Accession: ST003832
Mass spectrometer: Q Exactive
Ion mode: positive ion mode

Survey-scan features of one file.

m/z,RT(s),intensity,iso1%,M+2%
293.098,622,1.2e6,11,-
210.061,622,1.1e6,8,-
186.062,622,8.9e5,-,-
192.050,622,6.9e5,8,-
265.103,622,5.5e5,-,-
141.041,622,5.3e5,-,-
131.054,624,6.4e5,-,-
249.045,625,4.2e6,-,-
276.119,625,6.6e5,13,-
322.070,627,2.6e6,11,5
231.097,627,1.4e6,9,-
263.123,642,8.7e6,11,1
223.075,643,7.4e5,-,-
232.043,643,4.9e5,8,-
203.053,646,9.6e5,7,-
84.044,646,5.5e5,-,-
104.107,654,1.2e6,-,-
618.072,660,5.1e5,-,-
617.947,660,5.0e5,-,-
706.081,660,4.9e5,-,-
136.062,661,2.4e6,-,-
529.971,663,3.0e6,24,16
570.999,663,2.6e6,28,18
508.003,666,1.6e7,12,3
212.095,669,8.3e6,8,-
136.062,669,4.3e6,5,-
737.994,669,2.4e6,32,19
210.061,669,6.0e5,6,-
348.070,669,5.0e5,11,-
207.061,670,8.3e5,8,-
405.009,672,1.6e6,10,-
584.089,672,1.4e6,20,6
291.130,672,1.3e6,9,-
226.056,673,7.0e6,7,2
422.036,673,8.5e5,-,-
231.011,676,3.1e6,7,-
171.113,676,1.1e6,11,-
442.063,676,1.1e6,14,4
148.061,678,4.5e6,-,-
147.077,678,2.6e6,-,-
104.071,678,5.0e5,-,-
177.051,684,6.0e6,6,1
134.045,684,4.5e6,5,1
159.040,684,8.6e5,6,-
199.033,685,2.3e6,5,-
828.256,685,5.4e5,-,-
427.095,687,1.3e6,15,9
242.642,687,8.9e5,25,-
710.363,688,5.4e5,-,-
375.114,688,5.2e5,13,-
305.098,691,6.5e6,12,2
277.103,693,3.6e6,10,2
327.079,693,3.1e6,11,2
343.053,693,5.6e5,12,-
827.922,693,5.2e5,81,-
709.933,694,1.3e6,-,-
710.077,694,1.2e6,-,-
709.790,694,1.0e6,-,-
710.220,694,9.3e5,-,-
180.087,699,7.6e5,-,-
828.089,699,6.3e5,-,-
246.985,702,5.5e5,9,-
340.080,705,8.1e6,10,4
293.102,705,7.4e5,8,-
290.098,705,6.1e5,11,-
712.361,715,4.8e5,-,-
613.158,718,1.9e7,26,10
619.166,718,1.6e6,21,9
635.141,718,1.2e6,24,10
188.176,718,1.1e6,9,-
262.050,718,8.2e5,4,4
307.083,718,6.2e5,32,-
263.087,726,6.1e5,11,-
502.002,731,2.7e6,11,4
547.972,731,1.1e6,24,15
484.976,732,2.6e6,10,4
506.945,732,7.6e5,28,19
341.069,734,5.7e5,10,6
483.992,749,2.0e6,11,3
505.961,751,5.5e5,-,-
306.093,761,4.9e5,9,-
161.129,774,5.8e5,7,-
306.075,779,2.1e6,10,4
309.079,779,5.2e5,9,5
526.998,786,4.9e5,13,4
130.086,813,9.8e5,-,-
147.113,814,9.1e5,6,-
155.127,817,4.5e6,-,-
137.104,817,1.8e6,-,-
344.058,834,5.3e6,12,2
665.128,834,1.1e6,25,9
360.032,834,7.2e5,14,8
322.076,836,1.0e7,13,2
304.066,836,7.9e5,14,-
175.119,845,6.1e7,7,-
158.092,847,4.8e5,-,-
176.116,848,8.7e5,7,-
184.124,850,8.0e5,-,-
185.127,851,2.0e7,-,-
146.165,851,8.9e5,-,-
